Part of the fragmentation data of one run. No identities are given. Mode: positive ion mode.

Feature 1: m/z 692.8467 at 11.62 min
mz[135.000]=12  mz[150.133]=12  mz[158.965]=11  mz[200.950]=25  mz[216.923]=20  mz[217.942]=12  mz[218.928]=11  mz[226.954]=100  mz[261.109]=13  mz[268.949]=18  mz[283.173]=22  mz[284.910]=14  mz[336.927]=24  mz[352.905]=12  mz[353.099]=12  mz[354.894]=16  mz[362.925]=23  mz[368.862]=12  mz[395.928]=13  mz[408.894]=13  mz[420.918]=11  mz[430.919]=12  mz[445.865]=15  mz[456.870]=14  mz[487.304]=13  mz[526.247]=12  mz[571.877]=11  mz[687.823]=13

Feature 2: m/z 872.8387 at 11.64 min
mz[90.980]=11  mz[135.005]=12  mz[158.971]=13  mz[200.957]=19  mz[226.953]=100  mz[236.931]=10  mz[239.244]=11  mz[243.949]=12  mz[265.962]=16  mz[284.911]=20  mz[294.945]=12  mz[311.087]=13  mz[336.927]=16  mz[362.930]=24  mz[401.939]=11  mz[430.929]=21  mz[462.889]=14  mz[465.218]=12  mz[465.883]=12  mz[472.900]=21  mz[520.852]=11  mz[595.898]=12  mz[635.888]=14  mz[643.862]=13  mz[715.532]=11  mz[770.873]=16  mz[787.857]=11  mz[838.836]=11

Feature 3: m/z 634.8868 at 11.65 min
mz[158.966]=18  mz[181.084]=2  mz[183.238]=2  mz[191.106]=2  mz[226.953]=100  mz[227.956]=9  mz[256.967]=4  mz[270.990]=3  mz[294.943]=18  mz[311.108]=3  mz[326.040]=3  mz[362.929]=8  mz[363.934]=3  mz[369.899]=2  mz[370.209]=2  mz[370.960]=3  mz[428.180]=3  mz[430.918]=5  mz[454.488]=3  mz[454.946]=3  mz[494.943]=2  mz[498.123]=3  mz[498.403]=3  mz[519.408]=2  mz[599.902]=3  mz[600.404]=3  mz[633.105]=4  mz[633.361]=3

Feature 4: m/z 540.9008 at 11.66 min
mz[129.990]=30  mz[135.004]=34  mz[158.965]=25  mz[174.953]=14  mz[191.062]=8  mz[197.972]=11  mz[200.953]=100  mz[201.964]=8  mz[209.082]=10  mz[226.954]=39  mz[227.955]=16  mz[230.918]=12  mz[247.912]=10  mz[253.112]=11  mz[297.067]=10  mz[330.120]=11  mz[333.957]=9  mz[359.218]=14  mz[367.178]=11  mz[379.115]=9  mz[412.852]=12  mz[483.394]=16  mz[488.812]=14  mz[491.513]=14  mz[493.245]=10  mz[507.288]=10  mz[537.409]=8  mz[539.400]=10

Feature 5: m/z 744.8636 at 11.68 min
mz[129.992]=16  mz[134.999]=16  mz[200.953]=85  mz[226.955]=38  mz[265.964]=51  mz[270.979]=40  mz[271.984]=15  mz[333.959]=23  mz[336.928]=100  mz[337.918]=14  mz[362.927]=21  mz[363.234]=14  mz[382.146]=17  mz[401.934]=14  mz[404.915]=83  mz[405.922]=14  mz[409.083]=14  mz[430.925]=16  mz[441.308]=16  mz[469.949]=16  mz[472.904]=14  mz[540.897]=14  mz[550.194]=18  mz[570.868]=17  mz[583.885]=14  mz[677.486]=14  mz[705.837]=14  mz[719.864]=20

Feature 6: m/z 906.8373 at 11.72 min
mz[158.964]=16  mz[180.137]=8  mz[214.950]=8  mz[226.951]=73  mz[228.951]=8  mz[255.123]=10  mz[294.946]=23  mz[295.942]=8  mz[331.285]=10  mz[335.179]=8  mz[362.928]=92  mz[363.943]=8  mz[364.946]=10  mz[366.293]=8  mz[430.319]=8  mz[430.914]=100  mz[432.924]=8  mz[433.884]=9  mz[434.308]=9  mz[498.901]=47  mz[499.914]=10  mz[534.850]=12  mz[566.894]=60  mz[634.877]=15  mz[747.581]=9  mz[770.861]=13  mz[777.709]=9  mz[820.865]=8

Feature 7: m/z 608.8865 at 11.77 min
mz[129.987]=14  mz[158.970]=22  mz[160.971]=15  mz[200.955]=74  mz[226.952]=100  mz[226.989]=18  mz[237.148]=15  mz[242.923]=15  mz[249.160]=14  mz[265.960]=25  mz[268.940]=13  mz[270.979]=35  mz[272.032]=18  mz[336.930]=95  mz[337.934]=28  mz[338.964]=14  mz[339.973]=15  mz[353.259]=18  mz[401.935]=18  mz[404.919]=43  mz[406.939]=15  mz[406.968]=33  mz[447.883]=17  mz[498.899]=15  mz[515.893]=14  mz[592.359]=14  mz[606.670]=17  mz[607.366]=17

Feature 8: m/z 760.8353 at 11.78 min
mz[158.961]=14  mz[184.071]=14  mz[198.982]=13  mz[200.943]=31  mz[216.922]=31  mz[226.950]=100  mz[227.955]=15  mz[227.991]=15  mz[268.955]=14  mz[270.982]=13  mz[352.902]=32  mz[352.997]=13  mz[363.926]=13  mz[404.919]=33  mz[420.889]=34  mz[421.922]=13  mz[430.914]=14  mz[434.901]=18  mz[437.199]=17  mz[440.831]=13  mz[488.872]=14  mz[498.910]=13  mz[506.341]=15  mz[540.900]=15  mz[624.286]=14  mz[626.570]=13  mz[691.459]=13  mz[718.188]=15

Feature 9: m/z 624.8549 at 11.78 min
mz[135.011]=14  mz[147.004]=17  mz[158.965]=18  mz[162.936]=11  mz[200.954]=28  mz[216.924]=30  mz[217.939]=16  mz[218.922]=14  mz[226.954]=100  mz[227.958]=18  mz[243.944]=13  mz[270.979]=33  mz[279.048]=13  mz[294.933]=12  mz[295.159]=12  mz[336.939]=11  mz[342.178]=13  mz[348.989]=13  mz[352.900]=23  mz[366.910]=14  mz[406.896]=15  mz[406.956]=12  mz[418.047]=16  mz[494.264]=11  mz[498.925]=12  mz[544.861]=16  mz[586.575]=13  mz[610.858]=14

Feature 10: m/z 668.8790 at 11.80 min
mz[90.976]=14  mz[156.092]=19  mz[158.967]=22  mz[159.040]=12  mz[226.953]=100  mz[228.951]=13  mz[242.923]=12  mz[243.963]=16  mz[294.957]=19  mz[336.942]=16  mz[362.929]=40  mz[406.905]=13  mz[430.918]=41  mz[450.858]=11  mz[461.891]=12  mz[472.909]=11  mz[490.035]=11  mz[498.897]=13  mz[516.916]=11  mz[530.987]=12  mz[534.860]=13  mz[566.895]=38  mz[570.884]=12  mz[610.889]=12  mz[626.830]=12  mz[665.414]=14  mz[666.619]=12  mz[667.099]=18

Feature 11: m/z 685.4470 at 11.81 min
mz[197.979]=7  mz[226.952]=38  mz[256.122]=7  mz[298.910]=10  mz[301.214]=9  mz[318.170]=8  mz[336.938]=7  mz[341.141]=8  mz[349.015]=11  mz[362.918]=8  mz[379.936]=7  mz[394.914]=9  mz[404.904]=8  mz[413.098]=10  mz[413.138]=7  mz[420.848]=7  mz[421.121]=8  mz[430.912]=12  mz[434.884]=7  mz[472.911]=7  mz[481.207]=7  mz[528.925]=10  mz[544.095]=7  mz[582.879]=9  mz[592.848]=7  mz[669.068]=7  mz[683.431]=11  mz[685.437]=100

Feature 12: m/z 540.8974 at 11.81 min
mz[135.004]=55  mz[158.963]=17  mz[178.977]=12  mz[200.952]=100  mz[216.927]=16  mz[218.930]=16  mz[226.953]=39  mz[242.935]=16  mz[255.120]=13  mz[268.936]=31  mz[270.979]=29  mz[281.290]=16  mz[294.940]=17  mz[336.928]=80  mz[338.950]=19  mz[404.912]=16  mz[406.940]=14  mz[407.073]=17  mz[423.203]=13  mz[424.866]=14  mz[430.935]=14  mz[432.924]=14  mz[447.894]=16  mz[474.295]=18  mz[491.786]=21  mz[538.419]=16  mz[539.269]=15  mz[539.306]=17

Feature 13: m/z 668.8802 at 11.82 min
mz[158.967]=40  mz[174.934]=15  mz[226.952]=100  mz[227.951]=14  mz[228.969]=16  mz[242.929]=14  mz[243.942]=16  mz[260.957]=13  mz[294.935]=17  mz[326.907]=26  mz[327.049]=16  mz[336.925]=21  mz[342.889]=14  mz[362.927]=44  mz[363.918]=13  mz[364.927]=17  mz[381.298]=14  mz[401.942]=15  mz[404.911]=15  mz[430.910]=49  mz[452.787]=15  mz[462.863]=18  mz[465.202]=15  mz[540.235]=14  mz[634.877]=23  mz[665.516]=13  mz[666.425]=14  mz[667.335]=13

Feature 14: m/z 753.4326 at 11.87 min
mz[121.063]=11  mz[123.124]=9  mz[198.957]=9  mz[200.950]=8  mz[226.948]=15  mz[268.968]=8  mz[315.227]=8  mz[362.922]=19  mz[394.878]=8  mz[395.919]=10  mz[410.868]=9  mz[411.186]=9  mz[412.855]=8  mz[430.913]=15  mz[434.876]=12  mz[464.927]=11  mz[472.900]=21  mz[479.344]=8  mz[481.237]=9  mz[482.958]=10  mz[483.168]=10  mz[552.492]=8  mz[685.433]=100  mz[686.433]=25  mz[687.452]=20  mz[709.371]=11  mz[710.392]=12  mz[751.636]=9

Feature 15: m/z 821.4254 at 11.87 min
mz[124.084]=13  mz[157.078]=18  mz[158.965]=19  mz[216.923]=12  mz[226.949]=31  mz[231.015]=13  mz[242.929]=11  mz[243.944]=13  mz[265.970]=11  mz[284.910]=11  mz[294.945]=11  mz[298.031]=12  mz[347.244]=12  mz[362.921]=13  mz[396.890]=12  mz[404.919]=20  mz[411.211]=11  mz[430.910]=14  mz[473.891]=13  mz[502.895]=14  mz[550.132]=11  mz[551.070]=13  mz[610.917]=13  mz[649.872]=14  mz[681.910]=17  mz[685.431]=100  mz[686.438]=88  mz[702.877]=11

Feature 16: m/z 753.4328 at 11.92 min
mz[158.967]=35  mz[193.081]=15  mz[214.142]=16  mz[226.950]=65  mz[235.105]=12  mz[242.942]=12  mz[260.964]=13  mz[298.922]=15  mz[336.941]=14  mz[337.932]=14  mz[353.106]=12  mz[355.196]=13  mz[362.929]=22  mz[394.875]=14  mz[467.222]=15  mz[483.143]=15  mz[485.907]=14  mz[498.908]=12  mz[572.847]=13  mz[585.294]=12  mz[685.443]=100  mz[686.456]=39  mz[702.868]=14  mz[709.388]=21  mz[710.388]=13  mz[711.381]=18  mz[744.815]=19  mz[750.403]=22

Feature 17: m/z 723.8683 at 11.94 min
mz[130.983]=11  mz[158.965]=20  mz[226.952]=51  mz[227.954]=28  mz[267.131]=13  mz[294.944]=18  mz[301.221]=10  mz[312.921]=11  mz[336.942]=11  mz[341.185]=12  mz[362.927]=32  mz[365.905]=11  mz[385.148]=11  mz[401.942]=10  mz[404.924]=10  mz[420.885]=13  mz[448.937]=10  mz[453.376]=12  mz[472.903]=10  mz[474.928]=11  mz[531.849]=13  mz[551.329]=14  mz[608.878]=13  mz[624.809]=12  mz[685.434]=100  mz[686.433]=21  mz[686.493]=15  mz[692.817]=13

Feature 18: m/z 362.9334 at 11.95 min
mz[90.977]=37  mz[104.883]=5  mz[123.082]=9  mz[151.115]=11  mz[158.937]=8  mz[158.965]=100  mz[179.144]=34  mz[191.145]=9  mz[215.037]=5  mz[218.036]=11  mz[226.950]=43  mz[230.062]=32  mz[232.059]=10  mz[242.052]=10  mz[263.203]=5  mz[268.303]=11  mz[269.305]=5  mz[307.230]=14  mz[313.241]=6  mz[329.159]=11  mz[331.274]=6  mz[360.108]=10  mz[360.198]=6

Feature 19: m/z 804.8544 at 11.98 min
mz[155.074]=14  mz[158.961]=19  mz[226.953]=100  mz[227.952]=13  mz[270.992]=18  mz[294.945]=19  mz[362.923]=27  mz[364.980]=14  mz[388.933]=15  mz[394.888]=15  mz[404.917]=15  mz[413.259]=16  mz[430.911]=35  mz[461.898]=14  mz[463.890]=15  mz[498.896]=14  mz[500.910]=17  mz[500.950]=21  mz[511.314]=15  mz[530.852]=17  mz[530.989]=17  mz[599.851]=16  mz[651.405]=14  mz[664.832]=21  mz[667.858]=14  mz[702.891]=14  mz[736.489]=14  mz[801.674]=14

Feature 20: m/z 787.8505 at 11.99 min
mz[158.967]=24  mz[170.964]=17  mz[174.955]=17  mz[198.957]=18  mz[226.950]=100  mz[227.955]=16  mz[239.963]=18  mz[242.925]=21  mz[264.004]=16  mz[265.964]=20  mz[270.972]=20  mz[294.947]=21  mz[310.934]=33  mz[362.924]=53  mz[378.918]=42  mz[430.071]=16  mz[430.906]=22  mz[447.898]=24  mz[448.894]=18  mz[492.849]=18  mz[514.880]=25  mz[556.860]=16  mz[598.842]=22  mz[608.882]=18  mz[634.841]=18  mz[655.526]=19  mz[785.453]=18  mz[785.665]=18

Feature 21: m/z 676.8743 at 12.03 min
mz[175.032]=17  mz[200.954]=50  mz[226.955]=57  mz[227.953]=14  mz[242.928]=18  mz[265.970]=12  mz[268.943]=14  mz[270.983]=38  mz[299.063]=20  mz[312.119]=15  mz[336.928]=100  mz[337.951]=14  mz[362.924]=36  mz[401.942]=14  mz[404.919]=99  mz[405.906]=15  mz[405.935]=15  mz[427.917]=16  mz[430.913]=22  mz[469.939]=15  mz[472.906]=25  mz[473.911]=14  mz[495.825]=15  mz[502.885]=15  mz[541.398]=13  mz[567.911]=18  mz[582.901]=15  mz[650.900]=13

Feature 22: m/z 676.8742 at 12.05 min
mz[90.978]=17  mz[135.004]=26  mz[158.967]=19  mz[200.951]=62  mz[201.950]=18  mz[226.952]=35  mz[265.967]=14  mz[270.980]=20  mz[336.927]=100  mz[337.004]=14  mz[362.925]=39  mz[378.913]=15  mz[381.307]=15  mz[401.938]=16  mz[404.915]=86  mz[406.965]=32  mz[430.916]=28  mz[472.903]=59  mz[473.005]=16  mz[473.910]=25  mz[474.941]=21  mz[498.911]=22  mz[515.900]=18  mz[521.296]=18  mz[538.354]=20  mz[540.889]=25  mz[542.926]=14  mz[613.577]=19

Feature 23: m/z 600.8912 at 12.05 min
mz[60.973]=12  mz[139.029]=11  mz[150.131]=12  mz[158.965]=48  mz[163.036]=11  mz[200.950]=30  mz[201.955]=12  mz[226.950]=100  mz[227.953]=13  mz[228.040]=10  mz[228.960]=11  mz[243.935]=9  mz[270.979]=11  mz[294.182]=10  mz[326.900]=16  mz[336.939]=12  mz[362.932]=24  mz[366.918]=12  mz[392.924]=12  mz[398.876]=12  mz[430.918]=10  mz[434.918]=10  mz[439.145]=11  mz[505.352]=12  mz[598.327]=11  mz[598.398]=10  mz[599.350]=10  mz[599.384]=13

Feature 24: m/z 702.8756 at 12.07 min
mz[135.011]=2  mz[158.963]=16  mz[175.042]=3  mz[185.055]=2  mz[200.952]=2  mz[226.952]=100  mz[227.960]=4  mz[229.955]=3  mz[230.926]=2  mz[234.888]=2  mz[242.926]=2  mz[294.939]=6  mz[305.213]=2  mz[309.119]=3  mz[362.928]=35  mz[363.928]=7  mz[364.892]=2  mz[364.937]=3  mz[390.131]=2  mz[394.028]=2  mz[430.913]=9  mz[498.894]=3  mz[498.926]=4  mz[499.912]=2  mz[525.981]=2  mz[596.828]=3  mz[631.056]=2  mz[701.211]=2

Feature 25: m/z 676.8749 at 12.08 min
mz[200.952]=35  mz[226.953]=54  mz[242.922]=14  mz[265.966]=38  mz[270.970]=31  mz[317.280]=14  mz[334.978]=15  mz[336.930]=73  mz[337.929]=25  mz[338.967]=15  mz[401.938]=37  mz[404.919]=100  mz[406.908]=15  mz[406.938]=19  mz[406.964]=27  mz[407.960]=14  mz[430.916]=17  mz[469.922]=17  mz[472.903]=50  mz[474.947]=17  mz[475.005]=15  mz[475.396]=15  mz[480.966]=14  mz[513.959]=18  mz[542.438]=16  mz[552.389]=18  mz[608.877]=15  mz[673.930]=16

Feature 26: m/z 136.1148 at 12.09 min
mz[91.053]=5  mz[92.057]=4  mz[93.045]=3  mz[93.059]=5  mz[93.068]=4  mz[94.065]=3  mz[105.060]=4  mz[106.065]=42  mz[107.073]=5  mz[108.077]=4  mz[115.054]=4  mz[117.055]=3  mz[120.081]=50  mz[121.088]=100  mz[121.883]=2  mz[122.091]=10  mz[123.026]=3  mz[124.078]=6  mz[134.095]=23  mz[136.114]=37

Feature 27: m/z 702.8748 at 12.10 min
mz[90.975]=3  mz[138.036]=3  mz[139.071]=3  mz[158.965]=14  mz[159.972]=3  mz[162.045]=3  mz[216.920]=2  mz[226.952]=100  mz[227.954]=3  mz[228.951]=4  mz[256.274]=3  mz[294.940]=18  mz[325.057]=3  mz[362.927]=29  mz[363.927]=5  mz[382.308]=3  mz[392.106]=3  mz[396.885]=3  mz[405.142]=3  mz[418.258]=2  mz[427.848]=3  mz[430.911]=14  mz[431.925]=3  mz[498.893]=4  mz[567.200]=3  mz[584.873]=3  mz[633.467]=3  mz[700.603]=2

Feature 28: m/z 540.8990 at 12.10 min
mz[128.133]=14  mz[129.987]=19  mz[135.003]=15  mz[158.961]=23  mz[181.085]=11  mz[192.922]=14  mz[197.978]=11  mz[200.819]=13  mz[200.953]=100  mz[201.951]=12  mz[202.059]=13  mz[226.952]=41  mz[230.924]=12  mz[243.937]=16  mz[245.089]=16  mz[265.961]=13  mz[268.964]=18  mz[270.982]=15  mz[291.178]=13  mz[321.208]=13  mz[332.190]=13  mz[353.194]=13  mz[362.930]=17  mz[366.909]=18  mz[387.242]=12  mz[411.214]=16  mz[481.249]=12  mz[491.250]=12

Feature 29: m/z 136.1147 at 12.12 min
mz[93.054]=5  mz[93.069]=4  mz[95.081]=3  mz[103.054]=4  mz[104.049]=3  mz[105.070]=5  mz[106.065]=27  mz[107.076]=4  mz[108.076]=4  mz[117.057]=3  mz[118.065]=10  mz[119.074]=4  mz[120.081]=35  mz[121.067]=4  mz[121.089]=100  mz[121.142]=3  mz[122.088]=5  mz[134.096]=18  mz[136.112]=47

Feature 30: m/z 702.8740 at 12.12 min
mz[90.974]=3  mz[151.129]=3  mz[158.965]=9  mz[184.925]=2  mz[226.951]=100  mz[227.955]=5  mz[228.955]=6  mz[245.080]=2  mz[266.980]=2  mz[276.937]=2  mz[294.937]=12  mz[295.939]=2  mz[296.993]=3  mz[336.933]=3  mz[352.910]=3  mz[360.968]=2  mz[362.926]=37  mz[363.924]=6  mz[430.917]=18  mz[431.487]=2  mz[432.323]=3  mz[434.875]=3  mz[438.252]=2  mz[498.930]=3  mz[499.907]=3  mz[566.878]=3  mz[634.881]=2  mz[700.644]=3

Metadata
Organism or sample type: Acropora yongei
Acquired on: maXis
Study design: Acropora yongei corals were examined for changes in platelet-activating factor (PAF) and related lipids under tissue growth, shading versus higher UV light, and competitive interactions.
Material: coral tissue extract
Extract: 70% methanol
Method: C18 UPLC, positive ESI, maXis Q-TOF
Study: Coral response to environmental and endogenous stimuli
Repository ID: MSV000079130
